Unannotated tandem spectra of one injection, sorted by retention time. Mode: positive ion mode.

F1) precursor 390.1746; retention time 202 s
116.074 4, 130.064 13, 170.065 6, 180.042 3, 203.115 3, 249.101 4, 254.083 3, 280.063 3, 324.163 4, 337.113 3, 339.216 5, 339.654 12, 340.148 4, 341.153 5, 345.111 3, 345.654 6, 348.108 3, 355.166 12, 359.174 3, 381.161 3, 383.177 5, 390.175 100

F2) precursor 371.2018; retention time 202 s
86.098 63, 125.073 14, 130.067 28, 147.115 22, 157.132 78, 158.137 21, 159.090 20, 167.079 21, 185.091 20, 185.129 100, 187.107 96, 218.818 14, 240.989 16, 256.140 30, 257.149 16, 274.141 42, 280.134 14, 284.139 45, 321.111 15, 339.044 14, 349.170 17, 353.154 14

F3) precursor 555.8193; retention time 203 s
84.085 17, 120.078 17, 136.076 80, 146.120 17, 197.102 13, 272.054 15, 299.139 42, 300.145 39, 303.122 19, 322.029 17, 327.132 13, 328.189 12, 353.082 12, 385.235 13, 399.244 12, 417.511 15, 440.217 27, 463.147 13, 548.101 13, 554.228 20, 554.316 17, 555.817 100

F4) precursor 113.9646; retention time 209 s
100.947 9, 102.941 7, 108.957 8, 113.964 100

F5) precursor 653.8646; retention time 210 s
120.079 11, 136.068 15, 159.091 22, 174.140 10, 175.118 15, 183.112 16, 226.087 11, 229.152 16, 244.120 14, 326.216 10, 448.253 12, 463.526 10, 537.805 9, 563.076 11, 595.276 9, 598.333 10, 600.890 10, 628.322 11, 650.660 9, 652.041 13, 652.308 21, 653.857 100

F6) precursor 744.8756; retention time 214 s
86.097 6, 120.083 14, 136.076 12, 162.092 34, 173.130 6, 212.103 4, 249.155 5, 262.140 5, 275.176 44, 276.178 12, 303.169 13, 304.167 5, 319.161 6, 377.191 5, 420.209 9, 431.230 9, 432.248 4, 495.209 5, 532.274 5, 534.246 7, 647.345 7, 744.873 100

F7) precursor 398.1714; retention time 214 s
116.072 6, 120.079 4, 130.067 5, 156.082 5, 158.059 10, 209.110 12, 213.123 7, 225.020 4, 227.119 100, 228.123 9, 253.085 4, 255.115 54, 256.121 7, 283.107 25, 284.114 8, 324.198 4, 335.656 5, 343.034 4, 363.260 4, 386.175 4, 391.672 4, 398.169 58

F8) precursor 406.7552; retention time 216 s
83.093 18, 86.097 100, 110.075 27, 120.082 22, 125.096 16, 138.059 12, 169.069 14, 195.089 40, 199.181 21, 215.143 16, 227.178 47, 234.124 18, 279.006 13, 306.123 14, 308.167 26, 324.151 13, 327.208 18, 345.246 12, 358.178 20, 404.180 30, 405.169 21, 406.756 92

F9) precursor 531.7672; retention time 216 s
86.096 16, 87.049 16, 120.082 30, 158.095 25, 185.950 14, 187.145 28, 202.084 22, 205.070 15, 215.140 45, 217.946 21, 365.020 15, 409.237 15, 423.167 15, 483.670 19, 492.538 17, 495.684 15, 496.262 32, 508.935 15, 511.037 25, 515.300 15, 522.752 25, 531.768 100

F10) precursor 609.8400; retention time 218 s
86.098 6, 120.081 8, 171.109 8, 173.075 6, 185.166 12, 213.156 17, 239.147 6, 278.144 7, 280.171 6, 287.159 6, 327.197 10, 328.210 6, 342.054 6, 440.290 8, 476.218 6, 503.719 6, 503.781 10, 504.267 10, 531.309 6, 607.991 9, 608.316 9, 609.834 100

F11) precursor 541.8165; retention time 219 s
86.100 42, 157.100 12, 159.096 30, 185.093 11, 199.112 13, 199.179 13, 215.082 17, 260.200 11, 320.106 12, 355.196 20, 428.736 100, 429.234 36, 429.741 12, 446.873 12, 451.494 19, 496.254 11, 498.496 25, 507.498 42, 507.998 12, 510.007 40, 519.005 14, 541.816 33

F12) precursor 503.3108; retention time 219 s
120.082 56, 121.084 22, 137.071 15, 143.092 22, 187.108 17, 198.077 17, 205.016 17, 207.111 26, 229.156 28, 235.108 25, 270.332 18, 316.161 16, 322.244 15, 334.176 15, 351.031 15, 355.991 17, 402.168 18, 417.077 16, 448.221 15, 462.022 17, 463.123 17, 503.313 100

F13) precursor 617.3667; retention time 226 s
86.098 40, 120.082 16, 129.105 12, 141.106 11, 177.102 43, 187.108 100, 201.123 18, 225.093 14, 233.098 20, 245.131 16, 261.087 11, 290.183 12, 318.174 49, 410.142 11, 431.262 96, 432.273 24, 433.273 12, 447.232 12, 528.320 12, 540.191 11, 564.630 12, 617.364 60

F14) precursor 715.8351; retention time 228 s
129.100 33, 159.092 19, 187.072 26, 189.155 18, 193.081 24, 214.126 18, 312.153 16, 467.233 19, 493.240 17, 521.564 17, 523.254 21, 545.511 17, 570.267 17, 578.302 17, 605.587 19, 608.545 17, 621.606 19, 692.626 34, 712.302 17, 712.364 17, 714.055 17, 715.830 100

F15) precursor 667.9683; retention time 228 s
86.096 70, 120.084 30, 185.089 30, 187.145 64, 215.139 100, 231.180 30, 240.097 34, 278.120 35, 363.658 29, 387.182 36, 431.203 33, 455.089 30, 481.242 33, 554.214 32, 558.250 29, 603.232 33, 635.924 31, 661.966 52, 662.299 44, 664.371 33, 665.348 40, 667.971 100

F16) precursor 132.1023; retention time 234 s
86.098 63, 119.018 10, 132.104 100

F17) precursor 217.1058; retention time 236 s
125.138 8, 125.987 11, 129.071 10, 133.928 22, 134.887 10, 149.008 11, 150.966 17, 156.985 11, 159.010 12, 175.119 8, 177.957 5, 187.990 5, 192.986 10, 193.135 10, 194.941 12, 210.988 7, 214.150 10, 217.106 100

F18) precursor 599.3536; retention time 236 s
120.080 8, 132.080 8, 136.078 10, 141.102 22, 159.092 12, 169.099 47, 249.151 9, 254.194 6, 263.140 6, 272.178 10, 282.185 16, 283.186 5, 295.136 5, 300.171 5, 301.157 7, 319.191 6, 440.266 17, 468.260 9, 517.945 8, 591.683 6, 596.081 6, 599.355 100

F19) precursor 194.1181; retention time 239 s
130.016 14, 131.002 12, 133.089 9, 135.047 9, 139.032 15, 146.969 11, 152.923 5, 170.953 25, 188.969 14, 190.980 6, 194.116 100

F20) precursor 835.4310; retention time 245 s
86.097 16, 136.070 11, 159.112 26, 185.166 12, 201.091 14, 228.132 15, 297.145 11, 397.208 14, 434.774 10, 507.024 14, 551.255 12, 551.292 13, 554.250 10, 634.807 10, 636.660 11, 664.371 10, 671.226 11, 696.373 10, 755.331 13, 767.926 12, 806.371 12, 835.423 100

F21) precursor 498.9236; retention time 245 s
86.098 92, 120.080 78, 130.067 39, 130.087 24, 132.083 21, 147.114 48, 159.091 92, 170.059 24, 224.118 20, 233.170 30, 261.157 39, 294.182 57, 296.148 25, 324.144 100, 377.730 27, 400.675 27, 406.174 30, 407.257 45, 487.244 21, 492.920 98, 493.252 90, 498.918 32

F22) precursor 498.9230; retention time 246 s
86.098 62, 117.068 24, 120.082 100, 130.063 47, 130.084 19, 131.068 22, 147.111 18, 173.132 25, 233.166 42, 294.180 56, 296.147 18, 334.213 31, 377.732 19, 404.767 18, 406.247 20, 407.258 39, 414.689 30, 471.218 22, 487.253 51, 492.923 56, 493.254 76, 498.928 30

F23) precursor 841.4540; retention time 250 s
86.096 20, 129.095 16, 187.107 16, 217.082 26, 227.174 18, 267.145 18, 296.134 18, 319.228 16, 324.106 18, 348.204 21, 417.198 50, 459.501 16, 530.249 24, 572.021 16, 591.518 16, 602.209 19, 629.810 16, 640.357 16, 702.671 17, 728.362 17, 836.233 25, 841.458 100

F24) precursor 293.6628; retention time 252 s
96.091 23, 119.085 29, 135.011 26, 151.114 34, 175.146 19, 213.097 26, 214.110 43, 223.118 67, 225.171 24, 232.078 28, 232.122 73, 241.121 77, 242.138 25, 257.097 21, 262.142 72, 264.140 20, 269.140 23, 271.150 100, 274.224 26, 277.213 37, 278.223 36, 285.128 20

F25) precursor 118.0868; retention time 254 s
98.976 5, 118.086 100

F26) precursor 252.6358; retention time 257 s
109.099 5, 121.106 5, 153.074 5, 157.016 7, 162.077 5, 163.112 6, 167.074 6, 196.094 5, 198.077 6, 201.094 6, 205.105 15, 209.114 8, 210.124 6, 214.110 21, 223.116 30, 231.010 5, 232.124 45, 233.172 5, 234.124 5, 241.127 53, 250.132 100, 251.131 9

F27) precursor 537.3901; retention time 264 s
86.097 15, 129.100 9, 133.099 7, 145.053 9, 213.165 8, 229.008 6, 288.011 7, 295.198 9, 309.062 6, 384.151 7, 422.122 7, 468.127 6, 483.360 11, 489.190 7, 498.444 7, 498.494 17, 501.364 8, 502.376 11, 519.378 9, 535.236 7, 535.858 6, 537.395 100

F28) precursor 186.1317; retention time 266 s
75.028 14, 98.975 9, 119.977 5, 125.987 7, 127.098 9, 128.949 8, 140.003 8, 144.999 8, 145.108 36, 146.018 7, 146.970 5, 156.972 5, 163.020 9, 163.114 100, 164.029 7, 168.948 7, 176.027 16, 181.131 11, 186.131 23

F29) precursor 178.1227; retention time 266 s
82.979 5, 91.065 19, 119.047 18, 120.054 7, 134.007 13, 136.930 8, 149.014 14, 159.019 7, 162.047 13, 166.112 14, 178.121 100

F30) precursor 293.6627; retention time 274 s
93.071 31, 157.099 30, 168.078 20, 176.077 23, 186.082 20, 189.125 20, 214.108 52, 217.114 20, 223.115 64, 230.146 24, 232.122 99, 233.092 19, 234.126 23, 235.125 27, 241.128 97, 244.134 97, 250.103 19, 251.091 20, 253.138 100, 260.140 27, 270.141 32, 282.098 27

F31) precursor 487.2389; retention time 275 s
243.135 10, 273.167 7, 330.013 9, 353.249 29, 359.157 17, 359.753 8, 369.187 7, 371.252 8, 372.263 7, 389.273 8, 408.283 9, 417.244 8, 427.254 8, 428.216 10, 435.266 10, 445.224 8, 447.223 9, 447.272 100, 448.276 35, 469.221 8, 484.243 9, 485.254 8

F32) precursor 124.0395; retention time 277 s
80.053 4, 124.039 100

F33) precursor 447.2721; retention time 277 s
83.088 12, 161.140 11, 170.068 13, 173.127 11, 195.091 16, 207.099 15, 220.024 11, 222.123 12, 231.025 13, 253.017 12, 359.213 12, 369.198 14, 392.113 15, 399.277 11, 404.070 13, 411.111 11, 422.671 11, 436.242 11, 444.709 12, 445.264 16, 445.287 25, 447.270 100

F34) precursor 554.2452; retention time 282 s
120.077 11, 133.028 8, 135.118 9, 241.993 8, 370.184 9, 399.197 8, 440.282 12, 441.292 9, 452.266 11, 500.207 19, 501.209 11, 511.253 8, 518.232 9, 531.483 13, 536.246 15, 538.289 9, 550.238 9, 550.720 9, 550.941 10, 551.306 14, 551.631 12, 554.244 100

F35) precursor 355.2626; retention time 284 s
101.061 11, 109.104 8, 121.100 13, 133.102 11, 147.116 12, 169.104 17, 179.140 12, 185.135 9, 200.161 8, 207.141 13, 213.162 13, 222.139 7, 245.154 10, 262.953 9, 271.091 7, 288.155 8, 306.123 9, 313.220 8, 319.238 8, 353.192 9, 353.247 8, 355.263 100

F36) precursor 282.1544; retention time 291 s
97.103 24, 128.097 24, 131.976 48, 153.004 23, 169.089 25, 175.059 26, 191.024 24, 202.129 31, 207.171 24, 213.089 22, 215.136 24, 222.103 50, 232.123 100, 235.127 35, 240.112 31, 243.112 21, 245.125 19, 256.154 31, 262.123 21, 270.987 24, 271.141 85, 273.150 26

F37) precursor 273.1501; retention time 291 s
95.085 8, 133.090 8, 150.067 13, 157.018 10, 164.081 15, 180.083 8, 182.066 13, 190.099 16, 196.097 8, 202.111 9, 214.107 29, 215.149 8, 219.074 10, 223.114 33, 232.125 27, 232.826 8, 241.125 24, 259.135 10, 261.860 9, 262.135 10, 263.913 11, 271.150 100

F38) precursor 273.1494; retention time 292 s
81.072 12, 98.977 18, 112.036 11, 150.071 12, 153.091 12, 168.088 16, 186.086 11, 190.103 11, 192.075 12, 195.109 14, 205.109 21, 211.977 12, 214.114 19, 229.752 14, 232.120 26, 233.131 13, 241.123 31, 241.254 19, 253.136 14, 262.149 33, 263.049 12, 271.146 100

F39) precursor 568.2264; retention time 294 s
355.267 7, 356.267 4, 393.208 21, 394.217 8, 411.223 47, 412.226 14, 429.232 35, 430.231 17, 431.230 5, 447.241 37, 448.245 8, 465.254 7, 491.178 5, 509.188 13, 510.185 5, 527.199 86, 528.198 16, 529.197 8, 545.151 8, 545.208 100, 546.211 31, 547.214 8

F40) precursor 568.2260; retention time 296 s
187.148 4, 373.276 3, 391.194 3, 393.211 15, 394.216 10, 411.223 49, 412.225 17, 429.231 37, 430.228 4, 447.240 25, 448.245 8, 465.255 14, 491.182 8, 509.195 9, 510.195 4, 527.199 82, 528.197 16, 543.200 3, 545.093 3, 545.209 100, 546.211 21, 547.213 8

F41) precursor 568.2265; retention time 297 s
205.031 6, 355.269 11, 369.219 7, 393.203 27, 394.213 6, 409.201 6, 411.219 47, 412.227 12, 429.235 26, 430.240 16, 447.242 26, 465.254 9, 466.266 6, 491.169 10, 509.196 14, 511.190 6, 527.196 59, 528.206 27, 529.191 8, 545.208 100, 546.213 32, 547.210 13

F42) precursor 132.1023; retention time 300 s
86.098 100, 87.098 16, 90.906 14, 104.016 17, 108.960 13, 114.964 17, 120.028 21, 132.101 55

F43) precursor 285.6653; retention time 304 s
109.108 9, 169.088 9, 174.079 11, 178.094 11, 190.093 10, 197.054 10, 197.112 13, 200.117 9, 206.114 23, 215.119 62, 224.125 77, 232.121 9, 233.107 11, 233.131 57, 236.135 9, 239.093 12, 242.136 100, 251.142 57, 260.148 56, 263.150 33, 272.156 59, 283.164 18

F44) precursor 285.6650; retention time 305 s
142.048 13, 196.095 32, 200.133 17, 202.829 15, 206.113 39, 215.120 19, 216.118 14, 224.126 93, 225.126 18, 233.132 70, 242.138 100, 245.143 17, 251.139 52, 252.128 15, 257.245 18, 260.146 57, 263.161 14, 272.116 17, 272.150 32, 274.155 19, 274.238 17, 283.155 22

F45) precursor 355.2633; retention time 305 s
105.069 8, 107.089 7, 115.056 9, 129.067 7, 133.101 7, 159.114 15, 161.134 16, 173.137 11, 181.121 16, 185.136 11, 187.151 10, 188.150 7, 193.122 12, 197.132 12, 199.153 13, 231.223 8, 255.212 9, 262.161 7, 319.240 12, 337.252 16, 353.244 7, 355.261 100

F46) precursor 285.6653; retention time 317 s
81.071 5, 160.123 5, 187.103 9, 196.092 8, 197.108 11, 200.110 9, 205.099 11, 206.115 33, 211.115 6, 215.119 39, 224.124 100, 233.129 70, 236.134 7, 242.135 18, 251.139 7, 254.145 36, 260.145 12, 262.875 5, 263.150 56, 272.118 8, 272.154 49, 274.156 23

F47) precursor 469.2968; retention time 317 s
159.116 7, 355.260 16, 356.265 5, 410.254 5, 411.224 13, 419.271 5, 428.266 5, 429.233 32, 430.232 11, 431.280 14, 437.275 56, 437.774 24, 438.273 9, 446.280 100, 446.781 49, 447.242 66, 448.246 18, 448.781 27, 449.246 6, 449.284 10, 457.787 15, 465.249 9

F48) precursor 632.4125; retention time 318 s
147.116 2, 159.118 7, 227.183 2, 261.183 2, 355.266 9, 356.264 4, 373.270 3, 375.283 2, 401.222 2, 411.221 4, 412.225 3, 428.265 2, 429.231 11, 430.241 4, 446.280 3, 447.241 17, 448.242 8, 465.254 6, 614.398 3, 615.408 2, 623.401 2, 632.413 100

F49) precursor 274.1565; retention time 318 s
85.067 32, 109.102 29, 113.963 36, 191.069 17, 197.108 17, 205.100 17, 206.114 63, 214.124 18, 224.126 65, 225.123 19, 233.130 100, 243.120 17, 247.268 22, 251.088 21, 254.145 17, 255.027 18, 256.162 21, 260.147 32, 262.826 25, 263.148 74, 264.140 21, 272.153 48

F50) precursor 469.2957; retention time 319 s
147.118 6, 159.117 9, 355.264 21, 373.273 8, 410.259 5, 411.226 12, 428.268 11, 429.232 40, 430.235 10, 431.278 19, 437.274 60, 437.773 23, 438.279 5, 446.281 100, 446.782 49, 447.243 58, 448.247 21, 448.782 16, 449.290 11, 457.788 9, 458.279 5, 465.253 10

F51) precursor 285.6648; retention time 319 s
81.072 10, 95.086 15, 119.087 11, 164.081 10, 180.098 9, 187.094 9, 206.116 44, 215.118 83, 218.129 13, 224.125 100, 233.131 72, 234.131 10, 242.140 36, 245.141 13, 251.096 9, 251.141 10, 254.144 51, 263.149 48, 271.122 9, 272.154 45, 274.156 26, 283.167 10

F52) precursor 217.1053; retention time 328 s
113.964 5, 116.975 13, 151.936 8, 152.979 20, 154.894 9, 158.996 12, 172.090 10, 173.984 17, 176.025 8, 177.008 31, 193.027 5, 200.035 15, 201.079 7, 207.932 10, 211.987 7, 217.107 100

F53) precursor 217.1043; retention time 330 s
82.952 9, 98.987 9, 100.985 7, 125.095 9, 151.935 35, 158.014 12, 159.008 12, 164.153 9, 174.978 9, 195.013 9, 195.068 10, 196.079 8, 197.913 10, 199.049 7, 199.977 6, 205.196 12, 211.016 10, 214.081 7, 217.104 100

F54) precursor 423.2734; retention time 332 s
130.067 12, 131.067 6, 147.118 8, 159.122 7, 180.101 6, 201.175 6, 205.118 6, 229.146 6, 257.191 6, 305.230 6, 323.237 9, 332.265 8, 341.247 29, 342.251 10, 351.230 14, 359.255 11, 369.241 8, 387.256 6, 389.277 7, 405.260 82, 406.269 22, 423.271 100

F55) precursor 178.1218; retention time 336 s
91.056 12, 119.050 7, 126.026 10, 162.063 10, 178.120 100

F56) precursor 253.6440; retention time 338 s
86.021 26, 104.109 20, 147.116 29, 159.115 33, 163.077 18, 167.063 19, 169.072 20, 174.010 17, 175.021 28, 185.092 18, 197.110 19, 206.117 39, 210.978 27, 211.114 19, 215.118 53, 218.129 18, 224.124 100, 233.129 43, 242.138 43, 243.119 19, 244.128 16, 245.142 22

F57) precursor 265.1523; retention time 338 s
83.088 8, 93.072 6, 107.085 7, 157.021 5, 170.079 12, 176.081 8, 183.087 5, 197.132 5, 201.164 8, 203.102 6, 206.114 17, 215.118 37, 224.125 100, 233.131 30, 234.134 6, 241.128 13, 242.135 27, 243.138 9, 245.139 6, 251.142 8, 254.145 74, 263.152 39

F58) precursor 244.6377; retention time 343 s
81.074 12, 107.026 8, 107.088 8, 149.968 9, 155.973 9, 161.129 11, 169.058 8, 173.130 9, 183.091 9, 187.104 9, 206.116 35, 207.117 8, 215.120 31, 222.991 9, 224.123 96, 229.059 8, 231.014 9, 233.092 12, 233.129 63, 233.226 9, 239.182 8, 242.136 100

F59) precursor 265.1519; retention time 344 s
123.117 12, 144.095 12, 149.012 13, 158.970 11, 159.073 12, 169.074 11, 169.093 11, 171.082 13, 178.103 12, 196.104 11, 201.166 14, 206.113 15, 215.114 19, 220.860 17, 224.127 65, 233.130 100, 234.137 11, 235.108 11, 242.135 86, 243.135 12, 244.130 12, 255.108 15

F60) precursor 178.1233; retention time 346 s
91.054 11, 100.993 9, 118.947 8, 119.048 15, 133.104 6, 134.095 13, 135.970 12, 136.952 7, 149.014 7, 155.974 6, 159.005 10, 167.082 12, 178.121 100

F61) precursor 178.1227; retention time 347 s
98.975 9, 119.048 13, 128.990 6, 149.014 9, 149.106 9, 152.930 15, 162.994 13, 163.976 9, 178.122 100

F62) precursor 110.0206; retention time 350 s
86.989 19, 87.007 100, 88.006 27, 96.009 73, 98.018 40, 98.979 8, 99.021 15, 99.947 20

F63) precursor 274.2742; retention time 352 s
82.945 10, 88.081 8, 106.086 14, 143.039 9, 146.997 6, 152.093 8, 155.081 8, 165.012 8, 176.916 11, 196.186 4, 197.101 10, 215.080 10, 230.909 4, 234.026 9, 249.895 8, 251.097 11, 255.089 11, 263.136 11, 274.278 100

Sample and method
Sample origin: Mus musculus
Acquired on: maXis
Sample: treatment: high-fat diet; material: feces; extract: ethanol-water (9:1); strain: C57Bl/6; genotype: wild type; antibiotics: none; health: NASH, obesity, HCC; time: 11 months; method: reverse phase C18, ESI positive, maXis Impact HD
Data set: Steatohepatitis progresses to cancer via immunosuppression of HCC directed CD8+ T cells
